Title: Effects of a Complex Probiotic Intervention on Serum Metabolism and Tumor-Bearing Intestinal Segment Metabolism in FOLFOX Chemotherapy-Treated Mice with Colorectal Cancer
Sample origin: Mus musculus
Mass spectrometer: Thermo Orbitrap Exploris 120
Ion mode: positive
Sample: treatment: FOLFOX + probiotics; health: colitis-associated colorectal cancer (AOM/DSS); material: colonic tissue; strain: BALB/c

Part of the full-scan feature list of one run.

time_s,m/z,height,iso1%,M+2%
34,199.001,3.3e5,-,-
34,203.102,2.6e5,-,-
35,89.843,2.6e6,-,-
35,780.589,2.5e6,41,-
35,408.362,2.2e6,-,-
35,788.557,2.1e6,38,-
35,87.842,1.6e6,-,-
35,92.845,1.6e6,-,-
35,850.668,1.5e6,57,-
35,848.654,1.5e6,-,-
35,88.401,1.5e6,-,-
35,88.066,1.5e6,-,-
35,85.287,1.5e6,-,-
35,89.619,1.4e6,-,-
35,90.957,1.3e6,-,-
35,92.510,1.3e6,-,-
35,815.576,1.2e6,-,-
35,872.554,1.2e6,-,-
35,221.113,1.1e6,-,-
35,800.548,1.0e6,-,-
35,762.543,7.3e5,75,-
35,812.505,4.2e5,-,-
35,90.065,2.2e6,-,-
35,764.559,1.5e6,-,-
35,90.290,1.2e6,-,-
35,824.611,9.9e5,-,-
35,83.394,6.5e5,-,-
36,797.585,2.6e6,43,-
36,89.955,1.8e6,-,-
36,846.539,1.6e6,-,-
36,346.347,1.5e6,-,-
36,89.731,1.5e6,-,-
36,828.550,1.4e6,49,-
36,844.524,1.4e6,44,-
36,822.596,9.7e5,57,-
36,83.170,8.0e5,-,-
36,83.082,5.4e5,-,-
37,366.292,2.4e6,-,-
37,240.269,1.5e6,-,-
37,79.463,1.2e6,-,-
37,83.083,1.1e6,-,-
37,738.542,9.0e5,-,-
37,85.399,7.4e5,-,-
37,667.612,2.6e6,44,-
37,695.644,2.0e6,-,-
37,134.099,1.9e6,-,-
37,92.057,1.1e6,-,-
37,698.618,9.4e5,-,-
37,746.511,9.1e5,50,-
37,134.095,9.1e5,-,-
37,82.732,7.8e5,-,-
37,76.074,6.9e5,-,-
37,76.326,6.8e5,-,-
37,135.106,6.1e5,-,-
37,83.282,3.9e5,-,-
38,790.535,2.9e6,-,-
38,1061.861,2.3e6,65,-
38,1063.874,2.1e6,86,31
38,670.587,2.0e6,42,-
38,87.512,1.9e6,-,-
38,76.075,1.8e6,-,-
38,822.535,1.8e6,39,-
38,1089.889,1.7e6,62,-
38,340.259,1.3e6,-,-
38,302.283,1.0e6,-,-
38,76.200,9.0e5,-,-
38,80.503,8.8e5,-,-
38,722.511,7.3e5,-,-
38,778.534,7.2e5,-,-
38,800.611,6.3e5,-,-
38,135.102,5.5e5,-,-
38,80.615,3.3e5,-,-
39,824.553,1.7e6,52,-
39,87.288,1.5e6,-,-
39,290.284,1.3e6,-,-
39,740.559,9.2e5,70,-
39,755.576,6.2e5,-,-
39,85.395,4.7e5,-,-
39,82.509,3.1e5,-,-
39,86.728,2.8e5,-,-
39,81.619,2.7e6,-,-
39,81.395,2.4e6,-,-
39,716.558,2.2e6,52,-
39,284.331,2.0e6,-,-
39,82.957,1.1e6,-,-
39,87.624,6.9e5,-,-
39,788.523,5.3e5,-,-
39,82.844,3.8e5,-,-
40,774.598,2.5e6,47,-
40,368.352,2.3e6,23,-
40,791.539,1.3e6,-,-
40,370.367,9.3e5,-,-
40,256.300,8.0e5,-,-
40,690.543,7.2e5,-,-
40,87.736,3.1e5,-,-
41,702.542,2.8e6,-,-
41,728.558,1.7e6,51,-
41,366.336,1.4e6,-,-
41,184.073,9.9e5,-,-
41,738.506,4.2e5,-,-
41,340.320,7.7e5,-,-
41,770.060,3.5e5,-,-
41,784.077,3.4e5,-,-
41,714.542,3.2e5,-,-
42,81.731,2.1e6,-,-
42,700.526,1.5e6,44,-
42,770.509,1.1e6,44,-
42,84.733,1.0e6,-,-
42,759.481,8.0e5,-,-
42,184.206,5.0e5,-,-
42,314.305,4.6e5,-,-
42,83.068,4.6e5,-,-
42,79.842,3.3e5,-,-
42,82.953,3.1e5,-,-
43,372.243,2.2e6,29,-
43,81.507,1.5e6,-,-
43,728.520,1.1e6,49,-
43,84.062,6.2e5,-,-
43,760.465,6.1e5,-,-
43,771.066,5.0e5,60,-
43,81.171,4.0e5,-,-
43,779.538,3.4e5,-,-
43,82.729,3.0e5,-,-
43,783.069,2.9e5,-,-
43,208.154,2.8e5,-,-
43,82.281,2.3e5,-,-
43,774.636,2.3e5,-,-
43,704.557,8.9e5,47,-
43,81.842,4.7e5,-,-
43,758.063,4.4e5,-,-
43,827.596,3.4e5,-,-
43,80.062,3.0e5,-,-
44,703.545,9.4e5,-,-
44,113.071,5.9e5,-,-
44,714.506,3.9e5,-,-
45,704.521,2.9e6,41,-
45,78.505,1.0e6,-,-
45,123.055,7.4e5,-,-
45,692.521,5.7e5,50,-
45,702.506,3.8e5,59,-
45,735.485,2.8e5,-,-
45,822.637,2.5e5,-,-
45,339.289,2.5e5,-,-
45,348.289,2.1e5,-,-
45,226.180,2.4e6,13,-
45,244.190,1.6e6,-,-
45,692.558,1.5e6,44,-
45,300.191,6.8e5,-,-
45,826.597,4.8e5,-,-
45,511.302,4.3e5,-,-
45,78.616,4.0e5,-,-
45,337.273,2.5e5,-,-
45,198.185,2.4e5,-,-
45,570.457,2.4e5,-,-
45,180.174,2.0e5,-,-
46,207.097,1.4e6,-,-
46,251.077,1.2e6,13,-
46,358.227,1.1e6,27,-
46,678.505,9.3e5,46,-
46,159.076,6.4e5,-,-
46,120.065,2.4e5,-,-
46,526.313,2.0e5,-,-
47,177.087,1.7e6,-,-
47,83.060,1.4e6,-,-
47,217.118,1.1e6,-,-
47,337.237,6.5e5,-,-
47,509.287,4.8e5,-,-
47,187.107,3.1e5,-,-
47,332.258,2.5e5,-,-
47,372.274,2.3e5,-,-
47,163.042,1.9e5,-,-
47,274.274,1.8e6,-,-
47,166.050,5.8e5,-,-
47,168.065,4.9e5,-,-
47,212.118,4.9e5,-,-
47,690.506,4.5e5,56,-
47,529.529,3.8e5,45,-
47,291.079,2.6e5,-,-
47,584.473,2.1e5,-,-
47,296.233,2.1e5,-,-
47,246.069,2.0e5,-,-
48,316.320,1.1e6,21,-
48,270.315,1.0e6,21,-
48,430.404,5.3e5,-,-
48,750.598,3.3e5,-,-
48,800.580,2.6e5,-,-
49,232.129,8.0e5,-,-
49,400.306,7.0e5,-,-
49,214.118,5.5e5,-,-
49,811.665,3.7e5,65,-
49,99.092,3.7e5,-,-
49,267.109,2.9e5,-,-
49,142.035,2.7e5,-,-
49,870.656,2.5e5,48,-
49,660.512,2.0e5,-,-
49,798.599,1.9e5,-,-
49,242.284,2.1e6,19,-
49,813.681,4.1e5,-,-
49,282.119,3.8e5,-,-
49,275.277,3.7e5,-,-
